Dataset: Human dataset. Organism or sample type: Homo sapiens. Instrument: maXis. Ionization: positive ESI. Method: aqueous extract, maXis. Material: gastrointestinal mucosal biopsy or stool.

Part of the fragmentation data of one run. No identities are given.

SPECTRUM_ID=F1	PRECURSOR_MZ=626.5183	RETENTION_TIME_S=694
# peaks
169.1940/9|175.1317/6|331.9557/7|333.9471/7|352.9519/6
359.3146/7|373.9711/7|393.9652/7|413.9670/6|415.9686/10
455.9861/9|476.0023/6|476.9929/7|477.9878/12|541.0052/11
542.0140/9|546.4039/6|559.0159/11|622.0292/17|623.0317/100
623.3787/6|624.0318/57

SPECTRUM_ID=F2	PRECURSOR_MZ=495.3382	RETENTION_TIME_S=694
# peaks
111.0722/12|133.0881/12|138.1365/14|144.0736/14|184.0711/13
194.9111/11|205.0295/11|214.9258/12|233.8884/12|267.1842/11
270.9698/12|277.1232/11|289.1640/20|299.9195/12|308.1146/12
321.0081/13|333.1847/17|363.1788/11|371.2243/16|395.0779/12
472.3491/11|495.3352/100

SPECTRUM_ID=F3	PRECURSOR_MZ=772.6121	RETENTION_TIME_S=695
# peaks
113.1333/41|117.0908/52|127.1446/38|133.0852/56|135.1052/24
159.0877/26|169.1925/47|170.1978/30|177.1102/44|184.0724/100
193.1379/25|213.2208/83|221.1380/33|235.1529/27|257.2466/74
258.2531/45|301.2712/91|339.2854/29|340.2893/31|389.3181/37
447.3672/40|772.6104/34

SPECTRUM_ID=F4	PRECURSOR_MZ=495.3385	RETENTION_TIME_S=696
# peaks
98.9618/20|133.0899/14|136.0442/14|152.1440/14|157.1047/15
184.0717/31|203.1086/16|276.9279/14|289.1541/14|294.9316/14
298.9770/15|307.1051/20|314.9752/16|328.0120/14|370.6766/22
377.0646/15|377.2144/21|406.1885/20|425.0430/15|491.3216/16
493.2117/14|495.3355/100

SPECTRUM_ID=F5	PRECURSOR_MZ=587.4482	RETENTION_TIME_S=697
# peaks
133.0872/3|158.9563/3|159.0140/3|177.9684/3|181.0951/3
183.0451/4|286.1335/7|295.2083/3|298.9874/3|299.1380/23
300.1403/9|310.9349/3|328.2281/5|377.2034/3|399.9154/3
404.4479/3|419.2191/3|462.2686/3|475.9827/3|508.2770/3
558.0133/7|587.4484/100

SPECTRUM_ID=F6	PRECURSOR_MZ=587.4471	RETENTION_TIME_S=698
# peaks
79.0898/2|194.1071/2|228.7683/2|235.0707/2|248.9130/2
262.9417/2|271.1406/2|274.8810/2|284.1124/2|287.1325/2
299.1380/16|300.1373/5|301.1377/3|301.2015/2|310.7596/2
362.1615/2|527.7251/2|558.0255/4|559.0241/3|585.1883/2
585.6693/2|587.4478/100

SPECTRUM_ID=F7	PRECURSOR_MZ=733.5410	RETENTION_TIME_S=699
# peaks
111.1150/2|129.0942/2|184.0064/2|184.0729/15|185.0730/2
229.0330/2|237.0007/2|349.7337/2|377.3031/3|378.3821/3
420.7347/2|441.2218/2|450.9998/3|479.7132/2|502.8110/2
524.3696/2|526.1828/2|557.8987/2|572.3248/2|644.5906/2
723.3311/2|733.5415/100

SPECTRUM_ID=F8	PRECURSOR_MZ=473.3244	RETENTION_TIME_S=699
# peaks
124.0779/20|173.1277/20|178.9482/23|199.0716/20|217.0790/21
251.0456/93|307.1081/100|313.1997/24|333.1916/22|337.2180/25
339.2928/31|348.7179/24|363.1714/47|363.2972/19|364.1725/24
371.7301/24|377.1226/25|389.2070/29|413.1408/20|443.2980/26
443.7013/20|473.3273/100

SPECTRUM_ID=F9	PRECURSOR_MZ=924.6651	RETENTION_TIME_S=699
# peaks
120.0798/4|130.0625/4|173.0676/5|247.2442/5|264.2616/4
276.2239/4|282.3260/4|315.1481/5|407.0344/5|429.2417/4
432.2574/5|472.7640/4|498.2838/4|500.2069/6|540.9535/5
569.2333/4|576.1641/5|693.1011/4|824.3063/5|922.0125/6
922.5312/4|924.6640/100

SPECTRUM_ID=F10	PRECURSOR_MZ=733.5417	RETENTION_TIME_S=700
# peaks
124.9963/2|134.0944/1|138.0578/1|155.0559/1|184.0732/8
214.2183/1|241.1098/1|280.0993/1|377.3018/3|378.3124/2
398.0928/1|428.8299/1|492.1528/1|501.3144/1|549.4376/1
629.6740/1|654.0267/1|668.0554/1|717.1801/1|730.3620/1
730.9531/1|733.5417/100

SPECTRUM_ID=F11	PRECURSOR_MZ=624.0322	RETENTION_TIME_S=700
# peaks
393.9686/3|413.9761/2|455.9861/2|475.9928/3|477.9888/6
540.0045/12|558.0151/4|622.0289/100|624.0344/2

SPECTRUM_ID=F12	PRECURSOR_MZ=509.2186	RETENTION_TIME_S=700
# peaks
100.0882/6|131.1074/7|168.0342/5|172.0179/5|177.0615/5
189.1624/6|190.0986/5|204.0630/6|211.8972/5|241.9624/5
245.0674/6|293.7824/6|320.1717/5|323.9887/6|331.1696/5
336.9644/5|340.2527/5|361.8475/5|414.9001/5|462.7558/5
507.3280/7|509.2191/100

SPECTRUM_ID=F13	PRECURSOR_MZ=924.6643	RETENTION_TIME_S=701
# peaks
162.9153/3|204.0885/5|244.9429/3|320.8372/4|377.6593/4
395.1792/3|405.1196/4|424.7194/3|524.5744/3|600.3259/4
618.5972/3|639.4129/4|646.3530/3|692.7347/3|791.0961/3
838.4742/4|874.8988/3|916.5637/4|921.7102/3|922.0093/7
923.0038/3|924.6639/100

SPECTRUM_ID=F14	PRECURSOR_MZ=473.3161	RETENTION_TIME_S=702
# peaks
122.0600/16|146.0901/13|169.0192/11|169.1924/14|172.0716/11
223.1673/11|237.1092/11|251.0411/43|252.0444/16|267.1107/13
288.8943/12|289.1581/30|300.1855/12|307.1022/64|315.1947/11
358.7540/13|359.6920/12|363.1635/31|383.7758/11|399.2650/11
439.0528/11|473.3144/100

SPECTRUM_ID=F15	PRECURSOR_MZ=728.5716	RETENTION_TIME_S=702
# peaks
83.9841/17|117.0878/23|131.1037/18|133.0870/17|169.1920/21
176.1330/31|177.1108/52|177.1357/24|179.1334/18|188.9919/17
213.1738/17|217.9394/17|235.1497/23|257.2392/100|271.0986/17
301.2679/16|357.8284/19|363.3013/26|381.2993/18|429.2289/16
712.5463/17|728.5681/34

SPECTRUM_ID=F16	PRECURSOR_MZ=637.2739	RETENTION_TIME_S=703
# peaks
147.1088/18|161.1253/3|175.0063/3|181.0125/3|239.0354/8
260.9794/4|263.1065/2|337.0063/41|338.0115/9|355.0171/3
393.0650/51|394.0695/10|449.1272/4|469.0955/7|525.1551/45
526.1570/10|527.1561/3|581.2136/100|581.3044/4|582.2164/47
583.2170/8|637.2741/33

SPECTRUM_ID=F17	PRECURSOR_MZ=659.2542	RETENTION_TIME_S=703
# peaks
110.0645/4|204.0789/3|217.9188/4|260.9572/3|296.3053/3
301.1217/3|308.2202/3|313.1931/4|317.2858/3|319.1828/3
342.1606/3|344.2758/4|358.8534/4|380.2145/4|391.2584/3
392.1435/3|535.5876/3|571.2141/3|578.3480/4|616.1284/3
616.5703/3|659.2520/100

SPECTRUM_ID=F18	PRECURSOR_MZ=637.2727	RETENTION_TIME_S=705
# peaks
147.1084/9|148.1119/2|163.0082/3|189.1528/3|239.0347/6
260.9816/3|283.0948/2|295.0922/3|337.0063/49|338.0092/8
393.0664/49|394.0674/9|449.1292/2|469.0925/10|470.0940/3
525.1516/40|526.1584/13|527.1619/5|581.2133/100|582.2158/33
583.2181/9|637.2708/32

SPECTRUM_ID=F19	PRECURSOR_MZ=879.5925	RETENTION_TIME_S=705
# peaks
118.0773/1|124.0807/4|127.1372/1|159.0438/1|180.8750/2
181.0863/1|186.9535/1|239.0837/2|267.9841/2|301.2661/2
360.9306/1|464.2653/1|511.9334/2|526.1617/1|532.2753/1
541.9816/2|614.7051/1|720.1932/1|775.5533/1|868.2236/2
878.0297/1|879.5932/100

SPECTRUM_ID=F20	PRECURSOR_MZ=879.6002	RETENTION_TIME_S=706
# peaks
80.0886/1|110.0730/1|120.0718/1|191.1202/1|204.0720/2
205.9533/1|212.0915/1|213.2140/2|241.0633/1|247.1689/2
258.2402/2|272.1187/1|500.7031/2|609.6208/2|627.5961/2
665.3501/1|680.8517/2|775.4888/2|806.3843/1|821.6395/2
870.0912/2|879.6008/100

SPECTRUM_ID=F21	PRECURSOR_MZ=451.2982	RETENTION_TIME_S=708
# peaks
100.9660/17|116.9783/20|158.9865/17|169.0163/22|170.9936/20
174.0784/19|177.9814/17|178.1247/20|201.1567/17|265.1590/19
273.1681/17|303.0960/22|305.0961/19|322.3066/24|327.2105/20
339.2800/18|344.9738/18|381.1013/20|404.6909/39|419.7683/19
449.2925/19|451.2968/100

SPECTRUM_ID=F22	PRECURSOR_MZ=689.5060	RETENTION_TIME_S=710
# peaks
109.0696/1|122.0982/1|144.0060/1|154.0778/1|169.1912/1
179.0123/1|192.9763/1|246.8224/1|293.1622/1|299.9087/1
359.1934/1|370.0791/1|429.2731/1|458.0242/1|480.9267/1
513.1442/1|515.6779/1|619.7791/1|623.2827/1|644.9052/1
649.9578/1|689.5067/100

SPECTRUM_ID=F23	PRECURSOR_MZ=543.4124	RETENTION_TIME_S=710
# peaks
117.0857/2|121.0243/2|145.0143/2|183.0265/2|189.0069/2
208.8844/2|248.0825/2|250.8799/2|259.1614/2|260.1671/2
260.9019/2|267.1451/2|299.1106/2|333.1764/2|375.1978/3
377.2103/2|385.2596/2|393.9974/2|399.2545/2|443.7373/2
487.9881/2|543.4135/100

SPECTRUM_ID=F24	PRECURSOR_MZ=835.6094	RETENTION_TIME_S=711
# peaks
95.0911/2|97.0608/1|129.0624/1|129.0985/1|136.0604/1
170.2013/1|174.1230/2|184.0715/3|207.9917/1|213.8402/1
272.1260/2|301.2635/1|349.1911/1|435.3458/1|456.7377/1
473.2048/1|474.8320/1|497.8799/1|601.9146/2|655.5118/2
833.6669/2|835.6093/100

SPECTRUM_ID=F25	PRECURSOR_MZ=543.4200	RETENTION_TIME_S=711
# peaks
133.1047/2|148.0020/2|166.0406/2|169.0871/2|199.0062/2
241.1869/2|249.2642/3|289.1569/4|297.7964/3|301.1338/2
308.0428/3|318.9990/3|331.1833/2|357.2266/2|365.0268/2
382.3750/2|387.7304/2|448.3146/2|472.0596/2|502.8064/2
519.8366/3|543.4210/100

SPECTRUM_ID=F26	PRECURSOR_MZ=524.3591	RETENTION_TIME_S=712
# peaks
73.9181/7|87.1130/5|96.9688/5|98.9598/6|133.0848/9
146.0978/8|172.1066/5|184.0742/5|184.1519/5|185.0540/6
187.0278/9|207.0954/6|231.0982/5|284.1726/5|285.1317/5
304.0784/5|304.7929/5|417.0811/5|433.2373/8|435.3914/5
459.8185/6|524.3593/100

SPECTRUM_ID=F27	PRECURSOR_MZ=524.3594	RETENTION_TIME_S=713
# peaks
133.0882/4|142.0632/5|162.9914/5|177.1049/6|184.0701/4
195.0693/5|281.0550/4|315.0035/5|333.1888/10|377.2153/8
385.1828/4|393.2021/4|399.2717/5|421.2405/4|460.6631/5
467.2051/4|483.2899/4|485.7445/4|504.3322/5|519.3022/5
522.4131/5|524.3577/100

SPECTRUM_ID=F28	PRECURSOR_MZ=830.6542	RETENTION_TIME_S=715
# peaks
111.1129/88|117.0893/46|133.0859/77|152.1024/32|169.1946/81
175.1325/29|177.1098/68|178.1147/28|184.0723/60|193.1447/43
213.2170/94|214.2231/41|222.1448/32|257.2498/65|301.2737/100
302.2827/44|336.1753/41|447.3609/33|717.4520/30|783.9619/30
824.9573/32|830.6584/63

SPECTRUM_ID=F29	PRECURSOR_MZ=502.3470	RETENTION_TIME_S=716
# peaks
102.0647/7|133.0816/6|169.2009/6|186.8865/6|205.0125/6
206.0583/6|210.0869/6|216.1223/6|289.1622/7|327.8033/6
332.1760/6|333.1845/21|389.2074/17|391.7371/6|403.3173/7
429.2859/6|479.0691/8|486.8184/6|498.0930/6|499.3947/19
500.3978/17|502.3445/100

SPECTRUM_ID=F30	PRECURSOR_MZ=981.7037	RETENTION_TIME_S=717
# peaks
69.9515/5|91.0508/4|117.0922/4|162.9178/4|176.1301/4
251.1509/4|343.2218/3|360.2575/4|518.0617/3|532.1683/3
557.8940/4|566.5711/4|579.5280/4|583.5823/4|631.1064/4
646.3177/5|661.7050/4|667.6445/4|693.9229/4|749.6333/4
809.5292/4|981.7042/100

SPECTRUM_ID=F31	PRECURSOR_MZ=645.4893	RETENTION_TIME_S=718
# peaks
97.9186/1|132.9093/2|184.8919/1|195.9226/2|213.9293/1
231.9452/2|266.1035/2|273.8372/1|281.0050/2|286.1431/1
328.9632/2|368.6819/1|368.8384/2|436.9816/2|447.1834/2
471.8051/2|494.5459/2|505.2745/1|515.6753/1|579.3080/2
595.9266/1|645.4874/100

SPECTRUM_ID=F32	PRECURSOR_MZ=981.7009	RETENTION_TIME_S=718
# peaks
214.2213/4|221.1426/6|229.0742/5|258.2504/5|274.1498/6
303.2750/5|335.1246/5|402.1326/4|490.7869/4|514.8500/5
516.6014/5|525.1442/5|579.9732/4|592.3170/5|622.0323/5
629.8787/4|645.4691/4|746.3986/5|810.8362/5|828.3347/5
852.9316/4|981.7015/100

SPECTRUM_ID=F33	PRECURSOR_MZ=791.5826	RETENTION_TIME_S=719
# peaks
124.9976/1|184.0727/38|185.0767/6|249.1702/1|353.3040/1
411.7036/1|416.4644/1|439.2532/1|452.3220/1|498.2260/2
504.2249/1|603.5383/2|604.5413/2|605.5486/3|606.5504/2
607.5615/1|607.8055/1|684.9665/1|782.8710/1|788.6083/2
789.6262/1|791.5826/100

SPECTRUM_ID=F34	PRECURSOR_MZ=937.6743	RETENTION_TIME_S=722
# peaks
113.1292/3|117.0872/3|126.0586/4|143.1194/3|172.1118/3
177.1154/3|184.0225/3|204.0864/5|242.9125/3|244.1005/3
263.8287/4|301.2738/3|314.1149/3|350.1500/3|366.1404/4
374.0175/4|548.5944/3|580.5522/3|623.5337/3|820.4810/4
832.8083/3|937.6771/100

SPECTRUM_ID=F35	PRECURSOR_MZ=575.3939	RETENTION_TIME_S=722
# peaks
101.0730/8|117.0923/9|133.0881/14|141.1005/9|147.1134/8
166.0867/9|177.1101/13|211.0213/10|273.1238/10|301.1382/10
311.8362/8|319.0984/10|333.1859/11|335.1678/9|375.2058/15
377.2170/15|419.2395/10|434.2763/9|451.6583/8|483.3961/9
503.4305/9|575.3922/100

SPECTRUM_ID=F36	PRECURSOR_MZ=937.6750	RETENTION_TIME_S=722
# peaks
96.8729/3|104.0523/2|133.0812/3|144.0603/2|153.1608/2
169.1933/2|204.0817/3|215.1590/2|229.1442/2|284.2027/2
318.1439/2|322.2343/2|383.3279/2|426.7741/5|433.3531/3
492.3864/2|518.6317/2|666.6382/2|845.1410/2|895.9669/2
906.5950/2|937.6740/100

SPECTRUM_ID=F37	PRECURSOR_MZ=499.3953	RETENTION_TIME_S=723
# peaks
133.1052/3|139.0001/3|154.9594/3|169.2009/4|187.0060/3
269.0035/3|279.1636/3|289.1621/8|296.9114/3|309.9926/4
331.2166/3|333.1819/5|334.1876/3|335.0077/3|335.9908/3
345.9744/3|381.7922/4|390.2119/3|440.7458/3|447.2840/4
497.2838/5|499.3956/100

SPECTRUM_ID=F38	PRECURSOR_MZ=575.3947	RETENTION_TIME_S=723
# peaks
105.0706/13|117.0877/15|133.0847/15|184.8849/13|249.0383/14
251.1917/14|289.1642/13|296.1344/13|313.1926/15|333.1895/20
379.2059/17|379.7752/15|385.2567/18|419.2314/13|437.2266/13
442.4041/13|457.3241/14|525.6675/13|535.7554/19|538.3904/13
573.0303/17|575.3934/100

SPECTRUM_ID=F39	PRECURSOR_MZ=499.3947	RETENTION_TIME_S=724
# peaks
121.9548/3|165.1249/3|221.1452/4|237.1078/3|264.0580/4
292.9720/3|298.9872/3|299.1179/3|299.7714/4|312.9842/3
333.1800/4|338.0050/3|359.6992/3|361.0161/3|375.7187/4
376.0578/4|385.2567/3|386.8463/4|417.1542/4|437.2266/3
441.2075/5|499.3967/100

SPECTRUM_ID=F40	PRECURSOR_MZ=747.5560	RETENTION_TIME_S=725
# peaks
116.0849/3|142.9364/3|144.0650/3|149.1335/2|157.0125/2
182.0379/4|184.0722/21|210.9809/2|229.1472/2|264.0321/2
349.2617/2|378.2118/2|382.7794/2|403.3132/2|456.1389/3
463.7183/2|481.2904/3|585.2891/3|602.0267/3|604.5802/3
689.4320/3|747.5575/100

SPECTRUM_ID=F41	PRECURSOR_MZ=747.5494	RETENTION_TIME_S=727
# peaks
104.1059/2|170.9830/2|184.0722/21|186.0787/1|213.2110/1
248.0866/2|251.0006/2|300.9677/1|313.2673/2|327.2125/2
344.1879/1|355.1864/1|408.2789/2|422.7475/2|470.2477/1
489.2380/1|513.9977/1|548.9576/2|655.1449/1|684.4767/2
744.2971/2|747.5497/100

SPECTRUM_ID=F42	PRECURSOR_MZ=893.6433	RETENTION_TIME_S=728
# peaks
86.0967/2|118.0928/2|131.0789/2|155.0075/2|175.1381/3
179.0477/2|189.0678/3|217.1444/2|218.0827/2|228.1264/2
257.2474/4|302.2726/4|458.2814/2|475.1616/2|486.2529/2
490.1310/2|597.3438/2|693.4194/3|705.2308/2|830.1934/2
890.8675/2|893.6408/100

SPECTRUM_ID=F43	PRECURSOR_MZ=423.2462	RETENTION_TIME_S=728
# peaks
130.9981/26|132.9938/24|155.0334/25|157.0154/27|158.9938/67
167.0350/27|170.9908/88|171.9935/24|173.0062/77|174.9883/100
181.0496/29|184.9826/48|185.0080/60|186.9772/27|187.0009/29
189.0035/59|198.9963/27|199.0231/47|341.1938/45|343.1854/25
361.1992/28|377.2171/26

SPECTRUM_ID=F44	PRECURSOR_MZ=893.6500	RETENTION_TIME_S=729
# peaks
129.0952/2|175.1317/2|178.1127/2|214.2281/1|281.1816/2
296.1106/2|301.2636/2|345.2465/2|423.1724/1|478.3297/2
503.2342/2|579.5232/2|607.5117/2|611.2654/2|652.2031/2
693.4099/2|743.9243/1|785.1197/2|791.9686/2|796.2986/1
890.5669/2|893.6501/100

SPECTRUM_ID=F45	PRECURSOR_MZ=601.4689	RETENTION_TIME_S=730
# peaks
97.0620/2|98.0220/2|127.0955/3|135.0829/3|220.8640/2
253.1169/2|294.7097/3|301.1473/4|313.2032/2|315.1956/7
321.2390/3|345.2392/3|374.1180/2|478.6873/2|496.2237/2
500.7372/3|535.0762/2|591.4916/2|598.5690/3|599.3784/4
599.4433/3|601.4705/100

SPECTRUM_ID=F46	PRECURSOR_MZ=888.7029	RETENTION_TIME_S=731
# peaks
97.1031/38|111.1200/25|114.1349/25|117.0905/63|133.0863/45
141.9985/27|143.1163/29|169.1962/61|177.1118/57|197.2289/34
213.2247/57|221.1354/35|222.1450/52|233.0085/24|257.2493/59
279.1934/31|287.2906/26|301.2738/100|359.9484/28|390.7113/25
447.3757/25|888.6978/54

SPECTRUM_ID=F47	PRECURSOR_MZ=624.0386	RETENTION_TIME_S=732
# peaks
331.9558/3|393.9736/3|413.9805/3|415.9745/2|455.9898/3
475.9979/4|477.9932/6|540.0100/14|558.0219/4|622.0355/100
624.0404/2

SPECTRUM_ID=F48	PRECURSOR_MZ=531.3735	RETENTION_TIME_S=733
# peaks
111.1204/7|133.0896/8|136.9700/7|166.0912/7|191.1326/7
213.0731/6|222.1510/7|223.9887/7|232.1355/7|235.0611/6
284.1189/6|289.1665/7|295.9668/7|313.9389/7|333.1968/18
387.2809/6|389.2057/9|443.3085/9|453.2534/6|470.7056/7
529.1338/6|531.3738/100

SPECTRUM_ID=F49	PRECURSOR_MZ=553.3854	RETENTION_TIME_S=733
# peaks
189.0306/14|192.0295/12|207.0333/20|223.0649/47|225.0564/12
266.9990/23|268.9936/12|281.0507/19|282.0487/24|285.0115/20
286.0129/17|289.1634/13|299.0653/45|355.0762/44|356.0701/14
356.8814/13|427.8515/13|497.2869/15|524.9173/14|550.3295/13
551.3507/24|553.3845/100

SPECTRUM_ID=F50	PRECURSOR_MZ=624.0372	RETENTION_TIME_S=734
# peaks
393.9731/3|413.9788/2|415.9746/3|455.9899/3|475.9966/3
477.9924/5|540.0103/12|541.0134/2|558.0189/4|622.0339/100
624.0384/3

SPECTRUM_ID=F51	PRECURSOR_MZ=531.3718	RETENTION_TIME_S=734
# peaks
133.0855/5|144.0818/5|146.9147/4|151.1418/5|164.1190/5
173.0979/5|175.1464/5|213.2496/6|248.9873/5|255.1570/5
327.0077/4|327.1946/4|333.1867/11|333.2376/6|336.8470/4
339.7682/5|352.7021/5|359.1824/4|399.2714/4|405.0592/6
447.2965/7|531.3714/100

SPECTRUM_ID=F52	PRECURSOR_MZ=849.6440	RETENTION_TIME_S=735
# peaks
123.1172/1|158.9623/1|169.0986/2|170.1990/1|184.0783/2
210.8932/2|229.1162/1|244.1401/1|257.2552/1|258.2580/1
403.7814/1|497.2259/1|516.2379/1|519.2666/3|534.3282/1
649.1954/1|652.3393/1|684.6747/1|695.4523/1|697.4405/2
838.9246/2|849.6438/100

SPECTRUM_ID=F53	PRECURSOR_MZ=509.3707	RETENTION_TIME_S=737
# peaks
84.9094/9|167.1498/12|197.9547/11|199.1647/10|203.9197/9
233.1006/9|261.9526/11|282.8171/11|289.1693/10|298.8879/9
345.1896/9|358.1453/10|377.2285/13|377.2826/11|394.0204/10
414.7973/9|429.7635/12|433.2775/10|445.8045/9|448.3011/9
492.3510/12|509.3738/100

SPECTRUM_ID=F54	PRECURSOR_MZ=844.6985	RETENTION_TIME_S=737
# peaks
127.1515/24|129.0930/42|131.1097/32|135.1093/25|143.0841/26
175.1357/73|177.1250/58|184.0772/33|214.2608/26|219.1681/45
237.1743/42|257.2544/100|258.2594/33|263.2475/24|271.9783/24
285.2934/45|301.2774/44|403.3526/31|479.4207/24|651.2111/26
661.6268/25|844.7006/59

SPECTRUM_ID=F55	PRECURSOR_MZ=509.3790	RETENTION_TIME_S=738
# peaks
124.0909/5|133.0937/5|169.2070/5|170.0484/5|177.1166/6
256.9378/6|273.1247/5|287.1534/6|289.1787/9|301.2846/6
333.0522/5|333.2022/8|336.1939/5|348.9045/6|351.0465/5
375.2219/5|443.8496/5|464.3417/5|473.7741/5|505.3583/6
507.3544/9|509.3775/100

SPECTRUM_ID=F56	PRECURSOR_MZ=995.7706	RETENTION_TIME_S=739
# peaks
104.1104/5|158.9945/4|175.1039/5|193.1407/4|215.1847/5
217.1457/5|230.1622/4|242.2594/4|256.1309/6|281.1093/5
311.0138/4|345.2125/4|434.3732/4|469.2032/5|476.6905/5
544.0972/4|638.2248/4|750.0200/5|796.2440/4|974.9111/4
989.7702/4|995.7712/100

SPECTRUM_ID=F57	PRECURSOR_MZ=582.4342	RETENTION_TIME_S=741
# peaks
125.1037/5|133.0937/6|133.9297/5|162.9147/10|175.1420/5
252.8855/6|271.2836/5|330.2564/5|375.2261/7|385.8299/6
399.2951/5|419.3335/5|491.3002/5|494.0313/5|495.2029/5
515.8549/5|519.1194/5|543.2021/5|550.4209/5|558.0444/7
580.5147/5|582.4353/100

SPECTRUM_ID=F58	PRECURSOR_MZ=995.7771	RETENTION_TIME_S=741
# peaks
101.0730/6|118.0987/5|177.1153/6|241.2598/6|258.2655/5
377.0984/5|397.3075/5|401.2956/5|426.7501/5|430.2353/5
506.4397/5|570.8709/5|600.6876/5|618.6809/8|620.6107/5
679.2751/5|752.9573/5|783.4512/4|831.5502/4|976.3032/5
994.1248/5|995.7786/100

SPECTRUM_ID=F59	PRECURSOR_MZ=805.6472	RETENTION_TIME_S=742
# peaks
75.0187/2|177.1210/2|184.0864/3|185.0778/2|187.1045/2
250.0144/3|321.6762/2|332.3194/2|354.9977/2|376.0075/2
407.1794/2|443.2928/2|479.1504/2|484.0099/2|497.7551/2
517.6635/2|603.5765/2|641.0815/2|667.6439/2|803.5997/2
804.1408/2|805.6474/100

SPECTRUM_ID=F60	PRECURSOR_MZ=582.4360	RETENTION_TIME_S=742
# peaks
117.0967/6|125.1373/5|184.0897/10|268.8309/5|272.7074/5
296.1970/5|337.2915/5|346.7983/5|377.2397/6|378.2562/5
389.2654/5|396.1166/6|397.0390/5|434.2727/5|447.3047/6
483.4154/5|507.4119/6|539.3555/5|540.1913/5|558.0443/8
558.0576/5|582.4340/100
